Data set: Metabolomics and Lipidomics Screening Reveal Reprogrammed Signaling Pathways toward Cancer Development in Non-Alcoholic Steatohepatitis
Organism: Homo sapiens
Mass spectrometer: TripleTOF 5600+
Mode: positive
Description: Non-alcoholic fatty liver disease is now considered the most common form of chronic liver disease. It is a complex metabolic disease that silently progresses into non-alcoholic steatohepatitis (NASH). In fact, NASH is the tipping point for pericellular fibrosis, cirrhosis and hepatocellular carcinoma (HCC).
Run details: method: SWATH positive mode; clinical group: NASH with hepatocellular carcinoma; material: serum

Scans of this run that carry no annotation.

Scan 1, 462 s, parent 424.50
| m/e | rel_int [%] |
| :-: | :-: |
| 415.2545 | 100 |
| 133.0856 | 49 |
| 416.2596 | 40 |
| 89.0588 | 29 |
| 177.1123 | 26 |
| 417.2597 | 10 |
| 371.2285 | 9 |
| 221.1382 | 8 |
| 419.7589 | 7 |
| 327.2025 | 7 |
| 265.1627 | 7 |
| 409.1837 | 6 |
| 411.2238 | 5 |
| 420.2624 | 5 |
| 86.0593 | 5 |
| 134.0888 | 4 |
| 131.0699 | 4 |
| 87.0439 | 4 |

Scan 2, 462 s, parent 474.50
| m/e | rel_int [%] |
| :-: | :-: |
| 453.2097 | 100 |
| 455.2442 | 42 |
| 454.2156 | 33 |
| 472.2765 | 15 |
| 456.2496 | 13 |
| 467.1919 | 13 |
| 445.1165 | 5 |
| 429.0902 | 5 |
| 451.2144 | 5 |
| 457.2468 | 4 |
| 460.2424 | 4 |
| 341.0206 | 4 |
| 462.2722 | 4 |
| 133.0869 | 4 |
| 469.2022 | 3 |
| 459.2999 | 3 |
| 468.1928 | 3 |
| 89.0602 | 3 |

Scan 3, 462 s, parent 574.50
| m/e | rel_int [%] |
| :-: | :-: |
| 560.3309 | 100 |
| 543.3033 | 59 |
| 571.2581 | 58 |
| 561.3231 | 50 |
| 565.2873 | 49 |
| 557.2646 | 36 |
| 572.3477 | 29 |
| 562.3252 | 26 |
| 551.2168 | 26 |
| 569.2435 | 25 |
| 558.2533 | 24 |
| 556.3552 | 23 |
| 564.3271 | 22 |
| 133.0860 | 21 |
| 553.2338 | 19 |
| 550.7700 | 18 |
| 557.3326 | 15 |
| 552.3398 | 15 |

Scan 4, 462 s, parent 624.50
| m/e | rel_int [%] |
| :-: | :-: |
| 603.7920 | 100 |
| 604.2928 | 74 |
| 574.2943 | 43 |
| 615.2858 | 42 |
| 604.7943 | 39 |
| 614.7863 | 38 |
| 605.3138 | 34 |
| 622.3557 | 31 |
| 445.2505 | 30 |
| 622.7720 | 30 |
| 610.1858 | 29 |
| 610.3511 | 29 |
| 612.3168 | 21 |
| 615.7887 | 19 |
| 611.1831 | 18 |
| 606.3262 | 15 |
| 544.2386 | 14 |
| 608.3392 | 14 |

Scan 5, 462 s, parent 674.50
| m/e | rel_int [%] |
| :-: | :-: |
| 666.3774 | 100 |
| 671.3123 | 78 |
| 657.2643 | 65 |
| 667.3941 | 61 |
| 649.3662 | 54 |
| 650.3729 | 36 |
| 663.3395 | 33 |
| 652.3759 | 31 |
| 663.3889 | 28 |
| 659.2924 | 27 |
| 664.3575 | 27 |
| 655.2619 | 27 |
| 668.3348 | 25 |
| 653.3927 | 24 |
| 652.3290 | 23 |
| 658.2827 | 22 |
| 657.3307 | 22 |
| 672.3253 | 20 |

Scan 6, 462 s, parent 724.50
| m/e | rel_int [%] |
| :-: | :-: |
| 707.4076 | 100 |
| 685.4260 | 57 |
| 708.4080 | 41 |
| 701.2953 | 33 |
| 710.4078 | 28 |
| 686.4226 | 28 |
| 709.4197 | 25 |
| 721.3674 | 18 |
| 703.2991 | 18 |
| 717.3069 | 16 |
| 702.2993 | 13 |
| 704.9290 | 12 |
| 705.3431 | 12 |
| 719.3615 | 11 |
| 697.4238 | 11 |
| 699.4296 | 10 |
| 712.4306 | 10 |
| 712.3533 | 10 |

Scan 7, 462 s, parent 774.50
| m/e | rel_int [%] |
| :-: | :-: |
| 767.4297 | 100 |
| 765.3995 | 96 |
| 753.3945 | 86 |
| 754.3915 | 73 |
| 763.4183 | 59 |
| 768.4295 | 44 |
| 764.4512 | 38 |
| 761.3539 | 38 |
| 770.4446 | 35 |
| 766.4080 | 33 |
| 756.4149 | 28 |
| 751.4355 | 27 |
| 757.4531 | 27 |
| 753.4782 | 26 |
| 752.4525 | 26 |
| 755.3801 | 26 |
| 760.2270 | 24 |
| 771.4232 | 22 |

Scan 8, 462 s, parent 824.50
| m/e | rel_int [%] |
| :-: | :-: |
| 818.4816 | 100 |
| 808.4966 | 63 |
| 819.4911 | 50 |
| 820.4924 | 47 |
| 816.4573 | 41 |
| 810.4875 | 36 |
| 796.5017 | 32 |
| 809.5077 | 27 |
| 805.3380 | 25 |
| 806.4448 | 25 |
| 797.5073 | 21 |
| 808.3676 | 20 |
| 801.4442 | 19 |
| 819.3311 | 18 |
| 807.3475 | 18 |
| 822.8679 | 18 |
| 821.4656 | 18 |
| 754.4614 | 17 |

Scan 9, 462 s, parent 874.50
| m/e | rel_int [%] |
| :-: | :-: |
| 860.4869 | 100 |
| 861.4941 | 42 |
| 854.4969 | 31 |
| 864.4729 | 31 |
| 838.5045 | 23 |
| 862.4868 | 20 |
| 866.4561 | 17 |
| 855.4907 | 16 |
| 865.4741 | 15 |
| 851.4674 | 13 |
| 852.4914 | 12 |
| 874.5106 | 12 |
| 839.5177 | 11 |
| 861.3684 | 11 |
| 863.5067 | 11 |
| 850.8762 | 9 |
| 856.5310 | 9 |
| 850.5214 | 8 |

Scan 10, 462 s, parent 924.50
| m/e | rel_int [%] |
| :-: | :-: |
| 908.4920 | 100 |
| 905.4891 | 65 |
| 920.4993 | 52 |
| 918.5075 | 48 |
| 903.4575 | 44 |
| 906.5385 | 42 |
| 917.4641 | 40 |
| 912.4316 | 40 |
| 914.4888 | 39 |
| 919.5566 | 37 |
| 916.5176 | 37 |
| 909.5083 | 31 |
| 906.4830 | 27 |
| 913.5247 | 25 |
| 838.5187 | 25 |
| 904.4712 | 25 |
| 902.4595 | 25 |
| 664.4243 | 23 |

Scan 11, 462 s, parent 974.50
| m/e | rel_int [%] |
| :-: | :-: |
| 971.5575 | 100 |
| 972.5664 | 65 |
| 949.5776 | 31 |
| 959.5547 | 23 |
| 967.5153 | 22 |
| 968.2056 | 21 |
| 967.1985 | 21 |
| 954.1939 | 20 |
| 953.5350 | 18 |
| 953.8450 | 18 |
| 965.5639 | 16 |
| 960.5583 | 15 |
| 950.5755 | 15 |
| 968.5378 | 15 |
| 966.5226 | 13 |
| 961.5347 | 13 |
| 963.5613 | 11 |
| 967.8563 | 11 |

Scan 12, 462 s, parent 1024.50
| m/e | rel_int [%] |
| :-: | :-: |
| 1005.5377 | 100 |
| 1020.5092 | 81 |
| 1003.5654 | 72 |
| 1021.5106 | 70 |
| 1006.5538 | 61 |
| 1001.5551 | 33 |
| 1004.5594 | 33 |
| 1007.5494 | 32 |
| 1019.5491 | 26 |
| 1022.5113 | 23 |
| 1002.5740 | 18 |
| 1014.5831 | 17 |
| 1016.5682 | 14 |
| 1008.5591 | 13 |
| 1000.5735 | 12 |
| 989.5496 | 12 |
| 1018.5651 | 11 |
| 1010.5256 | 11 |

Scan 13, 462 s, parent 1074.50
| m/e | rel_int [%] |
| :-: | :-: |
| 1057.6157 | 100 |
| 1072.6016 | 99 |
| 869.3361 | 98 |
| 1070.6031 | 92 |
| 1060.6655 | 76 |
| 1056.6177 | 65 |
| 740.2922 | 56 |
| 1065.8934 | 56 |
| 1054.6163 | 55 |
| 1072.3599 | 51 |
| 926.3539 | 50 |
| 1055.3387 | 49 |
| 1062.6381 | 49 |
| 870.3086 | 48 |
| 1059.5020 | 40 |
| 1058.6072 | 40 |
| 1071.3070 | 36 |
| 1064.5454 | 35 |

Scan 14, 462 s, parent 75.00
| m/e | rel_int [%] |
| :-: | :-: |
| 59.0489 | 100 |
| 69.0439 | 23 |
| 53.0027 | 16 |
| 55.0539 | 14 |
| 61.0329 | 13 |
| 73.0611 | 9 |
| 72.0753 | 7 |
| 70.0653 | 7 |
| 53.0365 | 7 |
| 60.0413 | 6 |
| 70.0467 | 5 |
| 65.0379 | 4 |
| 60.0600 | 4 |
| 56.0471 | 3 |
| 58.0270 | 3 |
| 58.0384 | 3 |
| 60.0791 | 2 |

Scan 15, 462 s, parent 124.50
| m/e | rel_int [%] |
| :-: | :-: |
| 118.0848 | 100 |
| 58.0646 | 72 |
| 59.0483 | 39 |
| 65.0384 | 28 |
| 73.0641 | 28 |
| 59.0717 | 24 |
| 72.0800 | 19 |
| 55.0529 | 18 |
| 121.0303 | 17 |
| 70.0637 | 12 |
| 77.0371 | 11 |
| 93.0619 | 11 |
| 122.0937 | 10 |
| 106.0642 | 9 |
| 71.0484 | 9 |
| 91.0536 | 9 |
| 81.0697 | 8 |
| 111.0797 | 8 |

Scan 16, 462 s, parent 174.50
| m/e | rel_int [%] |
| :-: | :-: |
| 162.1105 | 100 |
| 149.0230 | 79 |
| 73.0641 | 46 |
| 135.0438 | 43 |
| 163.0377 | 42 |
| 93.0668 | 39 |
| 157.0910 | 37 |
| 84.0791 | 34 |
| 135.0928 | 32 |
| 163.1189 | 32 |
| 133.0974 | 29 |
| 133.0668 | 27 |
| 105.0690 | 27 |
| 70.0639 | 27 |
| 161.0963 | 26 |
| 91.0522 | 26 |
| 120.0794 | 25 |
| 143.0788 | 25 |

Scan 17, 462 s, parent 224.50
| m/e | rel_int [%] |
| :-: | :-: |
| 205.1584 | 100 |
| 149.0236 | 87 |
| 216.1588 | 65 |
| 100.0752 | 54 |
| 220.1820 | 40 |
| 160.0804 | 30 |
| 188.0715 | 29 |
| 159.0629 | 27 |
| 219.1736 | 26 |
| 145.1023 | 25 |
| 173.0795 | 24 |
| 217.1064 | 24 |
| 93.0680 | 24 |
| 206.1599 | 23 |
| 129.0708 | 22 |
| 91.0542 | 22 |
| 165.0528 | 22 |
| 215.1273 | 21 |

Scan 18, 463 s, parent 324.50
| m/e | rel_int [%] |
| :-: | :-: |
| 130.0628 | 100 |
| 301.1382 | 54 |
| 305.1363 | 51 |
| 89.0580 | 40 |
| 133.0876 | 34 |
| 303.1322 | 33 |
| 289.1193 | 32 |
| 195.1118 | 27 |
| 304.1273 | 26 |
| 197.9235 | 26 |
| 302.1454 | 24 |
| 86.0587 | 24 |
| 295.1803 | 23 |
| 283.1749 | 23 |
| 287.1118 | 21 |
| 129.0636 | 21 |
| 187.1104 | 20 |
| 297.1680 | 20 |

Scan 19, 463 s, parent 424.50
| m/e | rel_int [%] |
| :-: | :-: |
| 415.2538 | 100 |
| 133.0856 | 42 |
| 416.2584 | 35 |
| 177.1115 | 23 |
| 89.0589 | 22 |
| 417.2606 | 10 |
| 221.1384 | 8 |
| 371.2275 | 7 |
| 265.1620 | 6 |
| 327.2022 | 5 |
| 409.1831 | 5 |
| 419.7577 | 5 |
| 420.2599 | 5 |
| 309.1897 | 5 |
| 131.0683 | 4 |
| 401.2568 | 3 |
| 134.0887 | 3 |
| 411.2287 | 3 |

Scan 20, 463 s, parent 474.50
| m/e | rel_int [%] |
| :-: | :-: |
| 453.2125 | 100 |
| 455.2437 | 35 |
| 454.2173 | 26 |
| 472.2804 | 12 |
| 467.1925 | 10 |
| 456.2550 | 9 |
| 341.0205 | 5 |
| 445.1226 | 4 |
| 459.3023 | 4 |
| 451.2144 | 4 |
| 462.2813 | 3 |
| 133.0868 | 3 |
| 429.0916 | 3 |
| 465.1966 | 3 |
| 86.0608 | 3 |
| 460.2411 | 3 |
| 469.2190 | 2 |
| 89.0612 | 2 |

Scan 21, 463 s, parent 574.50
| m/e | rel_int [%] |
| :-: | :-: |
| 560.3295 | 100 |
| 543.3083 | 56 |
| 557.2557 | 56 |
| 565.2772 | 55 |
| 571.2645 | 51 |
| 551.2142 | 51 |
| 561.3193 | 42 |
| 569.2620 | 41 |
| 562.3159 | 39 |
| 557.3256 | 38 |
| 564.3226 | 31 |
| 566.3021 | 31 |
| 556.3433 | 25 |
| 572.2695 | 21 |
| 553.2289 | 21 |
| 555.2349 | 21 |
| 133.0871 | 21 |
| 570.3701 | 21 |

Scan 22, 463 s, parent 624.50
| m/e | rel_int [%] |
| :-: | :-: |
| 604.2968 | 100 |
| 603.7950 | 93 |
| 614.7870 | 68 |
| 574.2979 | 60 |
| 604.7992 | 58 |
| 615.2856 | 57 |
| 445.2554 | 55 |
| 622.7734 | 34 |
| 615.7900 | 24 |
| 575.3025 | 24 |
| 431.1601 | 24 |
| 605.3048 | 23 |
| 403.1647 | 21 |
| 544.2448 | 21 |
| 120.0820 | 19 |
| 284.0912 | 17 |
| 562.2556 | 17 |
| 302.1013 | 16 |

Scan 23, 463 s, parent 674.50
| m/e | rel_int [%] |
| :-: | :-: |
| 666.3807 | 100 |
| 657.2680 | 91 |
| 671.3318 | 88 |
| 667.4005 | 71 |
| 663.3452 | 64 |
| 652.3599 | 61 |
| 649.3605 | 57 |
| 668.3721 | 53 |
| 659.2813 | 40 |
| 652.7373 | 37 |
| 655.2865 | 34 |
| 654.3443 | 33 |
| 664.3671 | 29 |
| 653.3858 | 29 |
| 661.3038 | 26 |
| 653.2375 | 26 |
| 650.3570 | 25 |
| 656.3592 | 23 |

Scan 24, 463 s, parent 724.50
| m/e | rel_int [%] |
| :-: | :-: |
| 707.4160 | 100 |
| 685.4344 | 66 |
| 708.4114 | 56 |
| 701.2911 | 42 |
| 703.3257 | 32 |
| 709.4328 | 32 |
| 710.4147 | 31 |
| 686.4324 | 23 |
| 705.3979 | 22 |
| 697.4354 | 22 |
| 702.3046 | 22 |
| 711.4147 | 19 |
| 717.2986 | 17 |
| 721.3867 | 15 |
| 715.2765 | 15 |
| 700.4314 | 15 |
| 687.4424 | 12 |
| 603.7942 | 12 |

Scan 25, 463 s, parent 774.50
| m/e | rel_int [%] |
| :-: | :-: |
| 753.3882 | 100 |
| 767.4310 | 98 |
| 765.4113 | 83 |
| 768.4171 | 49 |
| 766.4022 | 46 |
| 754.4020 | 45 |
| 751.4131 | 45 |
| 768.8561 | 40 |
| 769.3600 | 39 |
| 758.4305 | 32 |
| 755.4470 | 32 |
| 770.4250 | 30 |
| 752.4146 | 26 |
| 759.4219 | 24 |
| 763.4393 | 23 |
| 761.3198 | 23 |
| 760.2342 | 23 |
| 757.4248 | 22 |

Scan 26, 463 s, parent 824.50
| m/e | rel_int [%] |
| :-: | :-: |
| 818.4822 | 100 |
| 808.4908 | 74 |
| 809.4944 | 51 |
| 819.4911 | 51 |
| 820.4805 | 49 |
| 810.4863 | 45 |
| 801.3324 | 30 |
| 796.4980 | 29 |
| 816.4761 | 26 |
| 814.3687 | 20 |
| 794.4745 | 20 |
| 807.4310 | 19 |
| 795.4919 | 17 |
| 811.4593 | 17 |
| 753.4654 | 17 |
| 821.3222 | 17 |
| 809.3929 | 15 |
| 805.4459 | 15 |

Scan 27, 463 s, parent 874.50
| m/e | rel_int [%] |
| :-: | :-: |
| 860.4895 | 100 |
| 861.4911 | 70 |
| 864.4673 | 35 |
| 854.5000 | 29 |
| 862.4849 | 28 |
| 838.5099 | 25 |
| 869.3372 | 17 |
| 855.5123 | 17 |
| 839.5079 | 16 |
| 852.5043 | 16 |
| 865.4749 | 16 |
| 863.4896 | 14 |
| 851.3922 | 14 |
| 861.8649 | 14 |
| 874.5001 | 14 |
| 861.3672 | 13 |
| 866.4733 | 13 |
| 859.9645 | 10 |

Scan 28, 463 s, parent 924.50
| m/e | rel_int [%] |
| :-: | :-: |
| 905.4874 | 100 |
| 908.4989 | 82 |
| 906.4889 | 76 |
| 907.4270 | 59 |
| 911.4757 | 49 |
| 909.5059 | 40 |
| 917.5049 | 36 |
| 922.5034 | 31 |
| 918.4833 | 29 |
| 921.5205 | 29 |
| 904.4142 | 29 |
| 915.5026 | 23 |
| 912.3829 | 22 |
| 908.2655 | 22 |
| 909.2998 | 21 |
| 910.6912 | 21 |
| 907.5490 | 21 |
| 901.2101 | 21 |

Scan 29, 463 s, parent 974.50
| m/e | rel_int [%] |
| :-: | :-: |
| 971.5580 | 100 |
| 972.5646 | 56 |
| 967.5269 | 41 |
| 959.5550 | 40 |
| 967.1868 | 32 |
| 967.8724 | 29 |
| 953.8502 | 29 |
| 968.1928 | 28 |
| 953.5189 | 27 |
| 961.5165 | 27 |
| 954.1919 | 26 |
| 949.5744 | 26 |
| 960.5458 | 22 |
| 968.5220 | 21 |
| 954.5275 | 21 |
| 950.5774 | 20 |
| 963.5426 | 18 |
| 966.8425 | 16 |

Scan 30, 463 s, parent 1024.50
| m/e | rel_int [%] |
| :-: | :-: |
| 1020.5170 | 100 |
| 1021.5175 | 61 |
| 1022.5120 | 17 |
| 1005.5435 | 15 |
| 1003.5577 | 12 |
| 1006.5433 | 9 |
| 1007.5543 | 5 |
| 1004.5852 | 5 |
| 1001.5727 | 4 |
| 1019.5499 | 3 |
| 1015.5338 | 3 |
| 1001.1891 | 2 |
| 1014.4745 | 2 |
| 1004.5176 | 2 |
| 997.4704 | 2 |

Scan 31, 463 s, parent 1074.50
| m/e | rel_int [%] |
| :-: | :-: |
| 1070.6276 | 100 |
| 1058.4581 | 93 |
| 1072.6022 | 88 |
| 869.3173 | 86 |
| 1061.6580 | 69 |
| 1064.4706 | 64 |
| 1056.6134 | 61 |
| 740.2739 | 60 |
| 1057.6271 | 60 |
| 1060.6677 | 58 |
| 1059.6266 | 41 |
| 1071.6001 | 41 |
| 1060.4915 | 41 |
| 1058.6093 | 38 |
| 1055.5082 | 34 |
| 1062.6437 | 32 |
| 926.3580 | 29 |
| 1060.5779 | 29 |

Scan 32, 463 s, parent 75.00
| m/e | rel_int [%] |
| :-: | :-: |
| 59.0498 | 100 |
| 69.0449 | 20 |
| 61.0348 | 17 |
| 72.0815 | 13 |
| 70.0633 | 10 |
| 55.0537 | 6 |
| 60.0492 | 5 |
| 53.0379 | 5 |
| 50.0131 | 5 |
| 53.0019 | 4 |
| 51.0212 | 3 |
| 67.0554 | 3 |
| 60.0397 | 3 |
| 60.0808 | 3 |
| 58.0282 | 2 |

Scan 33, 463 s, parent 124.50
| m/e | rel_int [%] |
| :-: | :-: |
| 118.0857 | 100 |
| 58.0643 | 75 |
| 73.0647 | 41 |
| 59.0482 | 41 |
| 65.0369 | 33 |
| 121.0258 | 30 |
| 59.0720 | 23 |
| 91.0524 | 22 |
| 117.0658 | 22 |
| 72.0794 | 19 |
| 70.0639 | 18 |
| 119.0864 | 17 |
| 77.0368 | 15 |
| 109.0089 | 15 |
| 107.0764 | 12 |
| 116.0452 | 12 |
| 122.0957 | 11 |
| 79.0528 | 11 |

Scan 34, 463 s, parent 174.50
| m/e | rel_int [%] |
| :-: | :-: |
| 149.0247 | 100 |
| 163.0409 | 92 |
| 162.1157 | 74 |
| 157.0905 | 55 |
| 135.0451 | 54 |
| 73.0648 | 50 |
| 91.0549 | 48 |
| 69.0697 | 42 |
| 59.0490 | 41 |
| 70.0656 | 40 |
| 135.0963 | 38 |
| 121.0293 | 37 |
| 105.0333 | 34 |
| 120.0794 | 32 |
| 103.0394 | 32 |
| 77.0386 | 32 |
| 84.9611 | 31 |
| 93.0703 | 30 |

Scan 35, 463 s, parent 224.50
| m/e | rel_int [%] |
| :-: | :-: |
| 149.0225 | 100 |
| 205.1577 | 99 |
| 216.1586 | 62 |
| 100.0757 | 58 |
| 220.1795 | 45 |
| 188.0695 | 35 |
| 145.1000 | 33 |
| 91.0546 | 30 |
| 159.0640 | 29 |
| 219.1755 | 27 |
| 160.0814 | 26 |
| 146.0593 | 24 |
| 133.0997 | 24 |
| 177.1253 | 22 |
| 121.0285 | 22 |
| 93.0691 | 21 |
| 129.0675 | 20 |
| 69.0680 | 20 |

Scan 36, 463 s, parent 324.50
| m/e | rel_int [%] |
| :-: | :-: |
| 130.0624 | 100 |
| 133.0832 | 52 |
| 305.1495 | 45 |
| 283.1724 | 34 |
| 217.0989 | 34 |
| 89.0574 | 33 |
| 303.1402 | 33 |
| 302.1246 | 31 |
| 301.1354 | 31 |
| 318.1190 | 28 |
| 304.1300 | 27 |
| 317.1160 | 26 |
| 311.0934 | 26 |
| 311.2101 | 26 |
| 197.9275 | 23 |
| 239.1159 | 23 |
| 86.0586 | 22 |
| 181.0860 | 22 |

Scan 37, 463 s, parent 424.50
| m/e | rel_int [%] |
| :-: | :-: |
| 415.2549 | 100 |
| 133.0863 | 36 |
| 416.2595 | 29 |
| 177.1131 | 19 |
| 89.0592 | 18 |
| 417.2571 | 8 |
| 221.1400 | 7 |
| 419.7630 | 6 |
| 371.2254 | 6 |
| 409.1881 | 5 |
| 265.1640 | 5 |
| 327.2021 | 5 |
| 86.0589 | 4 |
| 420.2648 | 4 |
| 309.1953 | 4 |
| 131.0715 | 3 |
| 175.0981 | 3 |
| 411.2198 | 3 |

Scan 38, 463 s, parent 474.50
| m/e | rel_int [%] |
| :-: | :-: |
| 453.2112 | 100 |
| 455.2434 | 34 |
| 454.2171 | 30 |
| 467.1936 | 15 |
| 456.2455 | 12 |
| 472.2789 | 10 |
| 341.0200 | 7 |
| 445.1220 | 6 |
| 429.0907 | 6 |
| 451.2106 | 5 |
| 457.2484 | 4 |
| 469.1985 | 4 |
| 459.2935 | 4 |
| 462.2929 | 3 |
| 133.0872 | 3 |
| 446.1237 | 3 |
| 460.2948 | 3 |
| 468.1914 | 3 |

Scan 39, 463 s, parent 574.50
| m/e | rel_int [%] |
| :-: | :-: |
| 560.3277 | 100 |
| 561.3090 | 66 |
| 571.2627 | 62 |
| 565.2804 | 52 |
| 551.2083 | 51 |
| 543.2973 | 51 |
| 557.2635 | 50 |
| 558.2541 | 31 |
| 550.2989 | 29 |
| 564.3267 | 29 |
| 557.3245 | 28 |
| 569.2296 | 26 |
| 562.3065 | 25 |
| 555.2245 | 22 |
| 550.7645 | 22 |
| 570.3012 | 17 |
| 566.2859 | 17 |
| 556.2720 | 17 |

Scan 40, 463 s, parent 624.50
| m/e | rel_int [%] |
| :-: | :-: |
| 604.2964 | 100 |
| 604.7997 | 56 |
| 614.7873 | 50 |
| 603.7952 | 44 |
| 615.2855 | 43 |
| 574.2988 | 37 |
| 445.2549 | 33 |
| 622.7736 | 28 |
| 605.3003 | 25 |
| 615.7904 | 23 |
| 431.1600 | 16 |
| 544.2455 | 14 |
| 403.1646 | 14 |
| 575.3034 | 13 |
| 562.2572 | 12 |
| 284.0916 | 11 |
| 302.1017 | 10 |
| 120.0823 | 10 |

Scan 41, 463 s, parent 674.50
| m/e | rel_int [%] |
| :-: | :-: |
| 666.3869 | 100 |
| 667.4006 | 73 |
| 657.2858 | 69 |
| 663.3486 | 62 |
| 671.3430 | 60 |
| 645.3315 | 55 |
| 668.3853 | 48 |
| 652.3588 | 48 |
| 653.2459 | 46 |
| 649.3677 | 45 |
| 652.7433 | 40 |
| 659.2895 | 39 |
| 646.3429 | 34 |
| 650.3784 | 33 |
| 653.3899 | 31 |
| 671.2621 | 29 |
| 658.3660 | 27 |
| 655.2656 | 25 |

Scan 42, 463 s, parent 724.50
| m/e | rel_int [%] |
| :-: | :-: |
| 707.4130 | 100 |
| 708.4096 | 53 |
| 685.4312 | 43 |
| 709.4188 | 40 |
| 701.2995 | 37 |
| 710.3851 | 30 |
| 721.3796 | 19 |
| 717.3073 | 19 |
| 703.3040 | 18 |
| 686.4310 | 18 |
| 715.3702 | 18 |
| 711.4044 | 17 |
| 715.2817 | 16 |
| 702.3075 | 14 |
| 705.3990 | 13 |
| 722.3947 | 13 |
| 706.2919 | 13 |
| 704.9405 | 13 |

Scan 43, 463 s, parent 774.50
| m/e | rel_int [%] |
| :-: | :-: |
| 768.8562 | 100 |
| 769.3574 | 91 |
| 769.8586 | 44 |
| 753.3986 | 36 |
| 758.4196 | 28 |
| 767.4345 | 25 |
| 765.4130 | 24 |
| 770.3596 | 21 |
| 754.3942 | 19 |
| 766.4105 | 16 |
| 751.4212 | 15 |
| 645.3314 | 14 |
| 755.4190 | 14 |
| 757.4292 | 11 |
| 768.4180 | 10 |
| 759.4180 | 10 |
| 574.2983 | 9 |
| 752.3335 | 8 |

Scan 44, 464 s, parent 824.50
| m/e | rel_int [%] |
| :-: | :-: |
| 818.4702 | 100 |
| 808.4945 | 94 |
| 819.4708 | 52 |
| 820.4769 | 49 |
| 809.5023 | 40 |
| 816.4581 | 37 |
| 796.4927 | 35 |
| 810.4854 | 33 |
| 811.4572 | 33 |
| 821.4827 | 30 |
| 794.4827 | 25 |
| 807.3770 | 23 |
| 805.3372 | 23 |
| 821.3388 | 22 |
| 809.4131 | 22 |
| 808.3464 | 22 |
| 645.3284 | 22 |
| 814.3616 | 20 |

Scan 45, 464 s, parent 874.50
| m/e | rel_int [%] |
| :-: | :-: |
| 860.4879 | 100 |
| 861.4861 | 57 |
| 854.4900 | 52 |
| 838.5019 | 43 |
| 864.4805 | 42 |
| 862.5024 | 34 |
| 839.5037 | 33 |
| 865.4683 | 30 |
| 855.4985 | 24 |
| 866.4452 | 19 |
| 868.8588 | 19 |
| 852.5080 | 18 |
| 861.3696 | 17 |
| 853.5132 | 17 |
| 858.4406 | 15 |
| 868.4812 | 13 |
| 856.4998 | 11 |
| 851.4869 | 11 |

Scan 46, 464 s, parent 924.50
| m/e | rel_int [%] |
| :-: | :-: |
| 906.4860 | 100 |
| 908.4755 | 63 |
| 905.5005 | 58 |
| 907.5430 | 45 |
| 909.4820 | 44 |
| 919.5636 | 34 |
| 910.4359 | 31 |
| 903.5002 | 29 |
| 922.5313 | 24 |
| 922.0110 | 24 |
| 902.4990 | 21 |
| 908.4355 | 20 |
| 921.5037 | 19 |
| 911.4919 | 18 |
| 915.5159 | 18 |
| 904.4424 | 18 |
| 920.5662 | 16 |
| 910.5422 | 16 |

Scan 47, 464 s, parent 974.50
| m/e | rel_int [%] |
| :-: | :-: |
| 971.5566 | 100 |
| 972.5556 | 78 |
| 965.5678 | 31 |
| 967.5245 | 31 |
| 959.5534 | 30 |
| 949.5723 | 28 |
| 950.5776 | 27 |
| 967.8690 | 27 |
| 961.5131 | 27 |
| 974.5027 | 27 |
| 953.5169 | 23 |
| 953.8640 | 22 |
| 967.1964 | 21 |
| 960.5534 | 21 |
| 954.1758 | 19 |
| 968.1948 | 19 |
| 954.5337 | 19 |
| 968.5200 | 18 |

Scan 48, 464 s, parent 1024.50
| m/e | rel_int [%] |
| :-: | :-: |
| 1020.5084 | 100 |
| 1021.5126 | 57 |
| 1022.5171 | 20 |
| 1003.5300 | 8 |
| 1005.5439 | 7 |
| 1004.5266 | 4 |
| 1006.5445 | 4 |
| 1019.5443 | 2 |

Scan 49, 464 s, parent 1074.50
| m/e | rel_int [%] |
| :-: | :-: |
| 1058.4568 | 100 |
| 1059.4662 | 53 |
| 1060.6376 | 30 |
| 1056.6035 | 24 |
| 1064.4849 | 24 |
| 1060.4667 | 23 |
| 1061.6740 | 21 |
| 1072.5682 | 16 |
| 1052.4862 | 15 |
| 1065.4603 | 15 |
| 1066.5046 | 12 |
| 1055.6014 | 12 |
| 1056.4628 | 11 |
| 1051.4836 | 11 |
| 1054.5876 | 11 |
| 1052.0607 | 10 |
| 1069.3961 | 9 |
| 112.8954 | 8 |

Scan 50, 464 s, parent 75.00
| m/e | rel_int [%] |
| :-: | :-: |
| 59.0490 | 100 |
| 61.0353 | 27 |
| 72.0796 | 17 |
| 69.0432 | 17 |
| 60.0433 | 9 |
| 53.0005 | 9 |
| 71.0552 | 9 |
| 70.0642 | 9 |
| 55.0538 | 8 |
| 53.0374 | 7 |
| 58.0280 | 7 |
| 51.0222 | 6 |
| 54.0080 | 4 |
| 57.0623 | 4 |
| 65.0348 | 3 |
| 63.0255 | 3 |
| 56.0502 | 3 |
| 60.0788 | 2 |

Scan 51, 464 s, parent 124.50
| m/e | rel_int [%] |
| :-: | :-: |
| 118.0863 | 100 |
| 58.0657 | 68 |
| 73.0634 | 35 |
| 59.0715 | 27 |
| 72.0816 | 21 |
| 59.0485 | 21 |
| 65.0394 | 18 |
| 121.0287 | 13 |
| 70.0656 | 11 |
| 69.0691 | 11 |
| 120.0853 | 11 |
| 119.0833 | 11 |
| 77.0380 | 10 |
| 117.0612 | 9 |
| 71.0502 | 9 |
| 122.0985 | 9 |
| 84.0454 | 9 |
| 67.0530 | 8 |

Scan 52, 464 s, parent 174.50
| m/e | rel_int [%] |
| :-: | :-: |
| 149.0246 | 100 |
| 162.1132 | 53 |
| 163.0412 | 47 |
| 135.0461 | 38 |
| 145.0629 | 38 |
| 163.1259 | 37 |
| 125.0953 | 36 |
| 91.0546 | 34 |
| 157.0871 | 33 |
| 84.0815 | 31 |
| 121.0325 | 29 |
| 70.0654 | 28 |
| 150.0291 | 27 |
| 156.0833 | 27 |
| 105.0699 | 26 |
| 165.1217 | 25 |
| 67.0555 | 24 |
| 123.0717 | 22 |

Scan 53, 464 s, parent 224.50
| m/e | rel_int [%] |
| :-: | :-: |
| 205.1594 | 100 |
| 149.0225 | 60 |
| 216.1604 | 50 |
| 220.1810 | 39 |
| 100.0752 | 31 |
| 206.1616 | 21 |
| 159.0672 | 20 |
| 219.1787 | 17 |
| 91.0538 | 17 |
| 129.0666 | 17 |
| 121.0292 | 17 |
| 203.0518 | 16 |
| 165.0536 | 15 |
| 152.0697 | 15 |
| 177.1260 | 14 |
| 188.0681 | 14 |
| 161.0940 | 13 |
| 145.0999 | 13 |

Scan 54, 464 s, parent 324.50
| m/e | rel_int [%] |
| :-: | :-: |
| 303.1433 | 100 |
| 301.1362 | 85 |
| 311.2052 | 72 |
| 130.0655 | 72 |
| 317.1119 | 59 |
| 305.1357 | 54 |
| 319.1245 | 50 |
| 321.1420 | 48 |
| 131.0762 | 42 |
| 286.1093 | 40 |
| 133.0848 | 39 |
| 304.1319 | 38 |
| 313.1145 | 36 |
| 320.1004 | 35 |
| 199.1656 | 34 |
| 195.1198 | 31 |
| 197.9244 | 31 |
| 278.1705 | 31 |

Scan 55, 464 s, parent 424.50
| m/e | rel_int [%] |
| :-: | :-: |
| 415.2558 | 100 |
| 133.0866 | 41 |
| 416.2594 | 30 |
| 89.0599 | 24 |
| 177.1135 | 22 |
| 419.7628 | 8 |
| 221.1385 | 7 |
| 409.1885 | 7 |
| 417.2645 | 6 |
| 327.2018 | 5 |
| 371.2331 | 5 |
| 411.2251 | 5 |
| 86.0604 | 4 |
| 175.0995 | 4 |
| 265.1640 | 4 |
| 401.2573 | 4 |
| 420.2643 | 4 |
| 309.1951 | 4 |

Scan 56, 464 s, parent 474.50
| m/e | rel_int [%] |
| :-: | :-: |
| 453.2122 | 100 |
| 455.2471 | 33 |
| 454.2161 | 27 |
| 467.1925 | 13 |
| 472.2775 | 10 |
| 456.2499 | 9 |
| 445.1183 | 7 |
| 341.0200 | 6 |
| 462.2820 | 5 |
| 459.3010 | 5 |
| 451.2100 | 4 |
| 429.0929 | 4 |
| 133.0875 | 4 |
| 469.1954 | 3 |
| 86.0603 | 3 |
| 457.2464 | 3 |
| 460.2960 | 3 |
| 369.1238 | 3 |

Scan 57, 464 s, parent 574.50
| m/e | rel_int [%] |
| :-: | :-: |
| 560.3273 | 100 |
| 571.2551 | 82 |
| 551.2147 | 72 |
| 565.2836 | 60 |
| 569.2484 | 58 |
| 543.3030 | 56 |
| 557.2646 | 56 |
| 558.2504 | 47 |
| 561.3226 | 45 |
| 557.3234 | 42 |
| 564.3363 | 41 |
| 555.2891 | 38 |
| 550.7692 | 37 |
| 553.2195 | 34 |
| 556.3409 | 32 |
| 570.3550 | 29 |
| 562.3132 | 29 |
| 572.3330 | 28 |

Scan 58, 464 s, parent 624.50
| m/e | rel_int [%] |
| :-: | :-: |
| 604.2943 | 100 |
| 614.7842 | 73 |
| 574.2955 | 70 |
| 445.2531 | 64 |
| 604.7986 | 64 |
| 603.7925 | 62 |
| 615.2840 | 62 |
| 622.7717 | 34 |
| 403.1622 | 28 |
| 615.7865 | 28 |
| 431.1581 | 27 |
| 284.0889 | 25 |
| 575.2987 | 25 |
| 302.1007 | 23 |
| 120.0814 | 21 |
| 544.2415 | 21 |
| 446.2565 | 18 |
| 616.2848 | 17 |

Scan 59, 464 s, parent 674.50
| m/e | rel_int [%] |
| :-: | :-: |
| 645.3355 | 100 |
| 574.2928 | 40 |
| 445.2545 | 37 |
| 666.3806 | 34 |
| 657.2697 | 34 |
| 646.3361 | 30 |
| 667.4054 | 29 |
| 671.3335 | 27 |
| 652.7420 | 19 |
| 446.1523 | 19 |
| 653.2430 | 17 |
| 649.3672 | 16 |
| 668.3511 | 16 |
| 663.3656 | 16 |
| 593.2208 | 16 |
| 575.2957 | 14 |
| 652.3715 | 14 |
| 650.3699 | 14 |

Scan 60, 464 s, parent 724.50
| m/e | rel_int [%] |
| :-: | :-: |
| 707.4139 | 100 |
| 708.4151 | 55 |
| 701.2985 | 48 |
| 705.7958 | 45 |
| 706.2902 | 36 |
| 685.4317 | 33 |
| 717.3054 | 27 |
| 721.4097 | 25 |
| 709.4228 | 25 |
| 703.3172 | 23 |
| 706.7875 | 23 |
| 715.2858 | 19 |
| 711.4029 | 17 |
| 714.2775 | 17 |
| 716.7836 | 17 |
| 713.7762 | 15 |
| 710.4214 | 13 |
| 715.3915 | 13 |
